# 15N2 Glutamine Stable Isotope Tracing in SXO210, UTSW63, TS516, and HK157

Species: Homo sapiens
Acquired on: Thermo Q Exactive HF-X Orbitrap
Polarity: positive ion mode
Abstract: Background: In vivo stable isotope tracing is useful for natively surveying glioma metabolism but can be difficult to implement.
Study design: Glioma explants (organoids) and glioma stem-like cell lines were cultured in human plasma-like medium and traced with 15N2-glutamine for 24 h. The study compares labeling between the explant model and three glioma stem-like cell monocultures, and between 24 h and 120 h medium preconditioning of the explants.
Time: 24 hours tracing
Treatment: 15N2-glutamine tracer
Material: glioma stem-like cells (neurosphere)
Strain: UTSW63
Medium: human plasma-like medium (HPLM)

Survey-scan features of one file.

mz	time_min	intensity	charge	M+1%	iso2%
318.932	14.39	2.8e4	-	-	-
203.060	14.41	1.0e5	-	-	-
166.086	14.41	3.2e4	-	-	-
222.087	14.41	3.0e4	-	-	-
82.026	14.41	2.9e4	-	-	-
125.107	14.41	2.8e4	-	-	-
143.106	14.41	2.8e4	-	-	-
336.943	14.41	2.7e4	-	-	-
256.983	14.43	6.9e4	-	-	-
281.037	14.43	3.8e4	-	-	-
383.216	14.43	3.7e4	-	-	-
117.065	14.43	3.6e4	-	-	-
438.883	14.43	3.6e4	-	-	-
449.112	14.43	2.9e4	-	-	-
171.131	14.43	2.9e4	-	-	-
708.766	14.43	2.7e4	-	-	-
210.079	14.45	1.5e5	-	-	-
132.076	14.45	6.9e4	-	-	-
554.814	14.45	6.4e4	-	-	-
122.084	14.45	5.7e4	-	-	-
180.044	14.45	5.5e4	-	-	-
299.061	14.45	4.9e4	-	-	-
220.966	14.45	4.8e4	-	-	-
149.044	14.45	4.3e4	-	-	-
145.008	14.45	3.4e4	-	-	-
149.070	14.45	2.9e4	-	-	-
186.081	14.45	2.9e4	-	-	-
252.048	14.45	2.9e4	-	-	-
122.088	14.45	2.7e4	-	-	-
136.075	14.45	2.7e4	-	-	-
536.816	14.45	2.7e4	-	-	-
160.901	14.47	2.6e5	-	-	-
352.970	14.47	4.2e4	-	-	-
240.094	14.47	4.2e4	-	-	-
190.071	14.47	4.1e4	-	-	-
262.110	14.47	4.1e4	-	-	-
294.917	14.47	3.0e4	-	-	-
300.861	14.47	2.9e4	-	-	-
163.037	14.47	2.9e4	-	-	-
203.052	14.49	1.6e5	-	-	-
161.049	14.49	1.2e5	-	-	-
438.839	14.49	9.2e4	-	-	-
100.075	14.49	7.8e4	-	-	-
307.017	14.49	3.9e4	-	-	-
454.856	14.49	3.5e4	-	-	-
466.138	14.49	2.9e4	-	-	-
511.855	14.49	2.8e4	-	-	-
98.071	14.55	1.0e5	-	-	-
162.033	14.84	6.6e4	-	-	-
145.007	14.84	4.3e4	-	-	-
221.077	14.84	3.1e4	-	-	-
221.144	14.86	3.0e4	-	-	-
84.081	14.88	2.7e5	-	-	-
132.076	14.92	2.2e5	-	-	-
131.081	14.92	2.4e4	-	-	-
81.070	14.98	4.7e5	-	-	-
221.091	14.99	5.4e4	-	-	-
75.055	15.01	3.3e4	-	-	-
116.070	15.01	3.0e4	-	-	-
73.047	15.03	2.1e5	-	-	-
99.080	15.03	3.4e4	-	-	-
82.052	15.03	2.7e4	-	-	-
269.975	15.05	5.2e4	-	-	-
374.101	15.11	4.2e4	-	-	-
106.077	15.13	3.1e4	-	-	-
125.090	15.13	2.5e4	-	-	-
73.047	15.15	2.0e5	-	-	-
98.071	15.17	1.9e5	-	-	-
83.060	15.17	1.6e5	-	-	-
100.063	15.17	3.0e4	-	-	-
91.057	15.17	2.6e4	-	-	-
329.164	15.23	3.4e4	-	-	-
87.080	15.23	2.6e4	-	-	-
162.033	15.25	1.7e5	-	-	-
164.970	15.27	3.3e4	-	-	-
242.090	15.27	2.9e4	-	-	-
295.010	15.27	2.9e4	-	-	-
295.198	15.27	2.7e4	-	-	-
239.112	15.27	2.4e4	-	-	-
124.087	15.29	4.2e5	-	-	-
123.079	15.29	1.1e5	-	-	-
85.039	15.29	6.8e4	-	-	-
342.016	15.29	4.4e4	-	-	-
370.968	15.29	4.2e4	-	-	-
107.060	15.29	2.7e4	-	-	-
115.111	15.29	2.7e4	-	-	-
83.060	15.31	1.1e5	-	-	-
314.116	15.31	3.0e4	-	-	-
466.139	15.35	2.7e4	-	-	-
387.156	15.36	2.9e4	-	-	-
239.026	15.36	2.5e4	-	-	-
314.111	15.38	5.8e4	-	-	-
145.018	15.38	5.4e4	-	-	-
226.046	15.38	4.9e4	-	-	-
191.037	15.38	2.7e4	-	-	-
210.990	15.40	5.5e4	-	-	-
241.097	15.42	2.9e4	-	-	-
73.065	15.46	2.1e5	-	-	-
74.060	15.46	2.0e5	-	-	-
388.126	15.46	1.7e5	-	-	-
375.093	15.46	7.9e4	-	-	-
206.102	15.46	7.7e4	-	-	-
285.008	15.46	7.1e4	-	-	-
102.055	15.46	6.5e4	-	-	-
167.055	15.46	6.2e4	-	-	-
86.042	15.46	5.9e4	-	-	-
163.029	15.46	4.0e4	-	-	-
73.774	15.46	3.5e4	-	-	-
147.065	15.48	3.9e5	-	-	-
241.091	15.48	2.6e5	-	-	-
237.115	15.48	2.3e5	-	-	-
208.031	15.48	2.3e5	-	-	-
164.091	15.48	2.0e5	-	-	-
227.021	15.48	1.9e5	-	-	-
330.157	15.48	1.0e5	-	-	-
256.120	15.48	7.1e4	-	-	-
103.086	15.48	7.0e4	-	-	-
94.929	15.48	6.9e4	-	-	-
295.196	15.48	5.6e4	-	-	-
373.113	15.48	5.3e4	-	-	-
144.065	15.48	5.1e4	-	-	-
466.139	15.48	4.9e4	-	-	-
211.008	15.48	4.8e4	-	-	-
115.036	15.48	4.6e4	-	-	-
148.065	15.48	4.6e4	-	-	-
97.028	15.48	3.8e4	-	-	-
115.072	15.48	3.7e4	-	-	-
77.576	15.48	3.4e4	-	-	-
390.123	15.48	3.2e4	-	-	-
117.102	15.48	3.1e4	-	-	-
113.096	15.48	2.9e4	-	-	-
188.091	15.50	4.4e5	-	-	-
240.094	15.50	3.2e5	-	-	-
282.049	15.50	2.3e5	-	-	-
312.132	15.50	2.1e5	-	-	-
205.028	15.50	2.0e5	-	-	-
84.044	15.50	2.0e5	-	-	-
90.073	15.50	1.5e5	-	-	-
329.159	15.50	1.1e5	-	-	-
83.060	15.50	1.0e5	-	-	-
224.817	15.50	9.6e4	-	-	-
132.083	15.50	9.1e4	-	-	-
145.122	15.50	9.1e4	-	-	-
83.049	15.50	7.9e4	-	-	-
449.112	15.50	7.7e4	-	-	-
73.065	15.50	7.7e4	-	-	-
118.068	15.50	7.4e4	-	-	-
350.884	15.50	7.4e4	-	-	-
300.860	15.50	5.9e4	-	-	-
238.110	15.50	5.7e4	-	-	-
178.986	15.50	5.7e4	-	-	-
112.086	15.50	5.6e4	-	-	-
299.096	15.50	5.4e4	-	-	-
280.120	15.50	5.1e4	-	-	-
121.007	15.50	5.1e4	-	-	-
97.064	15.50	4.7e4	-	-	-
111.080	15.50	4.3e4	-	-	-
125.096	15.50	3.9e4	-	-	-
113.070	15.50	3.8e4	-	-	-
123.116	15.50	2.9e4	-	-	-
72.482	15.50	2.8e4	-	-	-
313.112	15.52	4.2e5	-	-	-
145.007	15.52	3.5e5	-	-	-
95.085	15.52	3.1e5	-	-	-
130.049	15.52	3.1e5	-	-	-
143.106	15.52	2.5e5	-	-	-
224.062	15.52	2.4e5	-	-	-
73.047	15.52	1.9e5	-	-	-
121.101	15.52	1.5e5	-	-	-
93.070	15.52	1.5e5	-	-	-
120.023	15.52	1.4e5	-	-	-
221.023	15.52	1.3e5	-	-	-
133.085	15.52	1.3e5	-	-	-
187.037	15.52	1.2e5	-	-	-
298.098	15.52	1.1e5	-	-	-
153.127	15.52	1.1e5	-	-	-
184.073	15.52	1.1e5	-	-	-
90.037	15.52	9.4e4	-	-	-
266.998	15.52	8.4e4	-	-	-
187.029	15.52	7.5e4	-	-	-
127.111	15.52	7.5e4	-	-	-
90.055	15.52	7.3e4	-	-	-
299.078	15.52	7.2e4	-	-	-
95.060	15.52	7.0e4	-	-	-
301.058	15.52	6.7e4	-	-	-
99.080	15.52	5.5e4	-	-	-
130.086	15.52	4.7e4	-	-	-
85.065	15.52	4.5e4	-	-	-
142.034	15.52	4.5e4	-	-	-
370.969	15.52	4.5e4	-	-	-
214.090	15.52	4.5e4	-	-	-
221.065	15.52	3.8e4	-	-	-
148.060	15.52	3.8e4	-	-	-
263.086	15.52	3.4e4	-	-	-
90.091	15.52	2.7e4	-	-	-
226.042	15.54	3.6e5	-	-	-
91.054	15.54	2.5e5	-	-	-
297.081	15.54	2.2e5	-	-	-
374.096	15.54	2.1e5	-	-	-
198.096	15.54	2.0e5	-	-	-
204.055	15.54	1.7e5	-	-	-
224.819	15.54	1.6e5	-	-	-
136.061	15.54	1.6e5	-	-	-
79.054	15.54	1.4e5	-	-	-
85.028	15.54	8.6e4	-	-	-
78.955	15.54	8.4e4	-	-	-
93.021	15.54	8.1e4	-	-	-
300.060	15.54	6.7e4	-	-	-
102.997	15.54	6.3e4	-	-	-
406.172	15.54	6.2e4	-	-	-
210.010	15.54	5.6e4	-	-	-
171.137	15.54	5.5e4	-	-	-
107.085	15.54	5.0e4	-	-	-
189.091	15.54	4.4e4	-	-	-
129.091	15.54	3.9e4	-	-	-
77.565	15.54	2.7e4	-	-	-
299.060	15.56	3.6e5	-	-	-
431.083	15.56	3.0e5	-	-	-
88.075	15.56	2.8e5	-	-	-
222.000	15.56	1.8e5	-	-	-
240.097	15.56	1.4e5	-	-	-
138.135	15.56	1.1e5	-	-	-
202.068	15.56	9.0e4	-	-	-
170.096	15.56	9.0e4	-	-	-
82.073	15.56	8.9e4	-	-	-
76.039	15.56	7.4e4	-	-	-
171.112	15.56	7.2e4	-	-	-
250.055	15.56	7.1e4	-	-	-
147.112	15.56	5.4e4	-	-	-
295.198	15.56	5.0e4	-	-	-
215.015	15.56	5.0e4	-	-	-
210.133	15.56	4.9e4	-	-	-
140.115	15.56	4.6e4	-	-	-
115.075	15.56	4.3e4	-	-	-
256.933	15.56	4.0e4	-	-	-
119.039	15.56	3.9e4	-	-	-
149.023	15.58	4.5e5	-	-	-
163.017	15.58	3.9e5	-	-	-
118.086	15.58	3.7e5	-	-	-
171.148	15.58	3.2e5	-	-	-
102.091	15.58	3.0e5	-	-	-
114.091	15.58	3.0e5	-	-	-
198.000	15.58	2.3e5	-	-	-
136.021	15.58	1.8e5	-	-	-
234.076	15.58	1.7e5	-	-	-
143.039	15.58	1.6e5	-	-	-
283.047	15.58	1.4e5	-	-	-
123.055	15.58	1.4e5	-	-	-
352.920	15.58	1.3e5	-	-	-
249.057	15.58	1.3e5	-	-	-
315.079	15.58	1.2e5	-	-	-
322.076	15.58	1.2e5	-	-	-
131.081	15.58	1.1e5	-	-	-
372.117	15.58	1.0e5	-	-	-
165.050	15.58	9.1e4	-	-	-
221.146	15.58	9.1e4	-	-	-
275.977	15.58	9.0e4	-	-	-
221.024	15.58	8.9e4	-	-	-
315.109	15.58	8.7e4	-	-	-
198.984	15.58	8.2e4	-	-	-
121.064	15.58	8.1e4	-	-	-
99.055	15.58	7.3e4	-	-	-
166.107	15.58	7.0e4	-	-	-
240.010	15.58	6.4e4	-	-	-
75.055	15.58	6.3e4	-	-	-
343.014	15.58	6.2e4	-	-	-
98.060	15.58	6.1e4	-	-	-
335.944	15.58	5.5e4	-	-	-
113.107	15.58	4.7e4	-	-	-
251.094	15.58	4.6e4	-	-	-
161.050	15.58	4.5e4	-	-	-
151.024	15.58	3.6e4	-	-	-
285.068	15.58	3.0e4	-	-	-
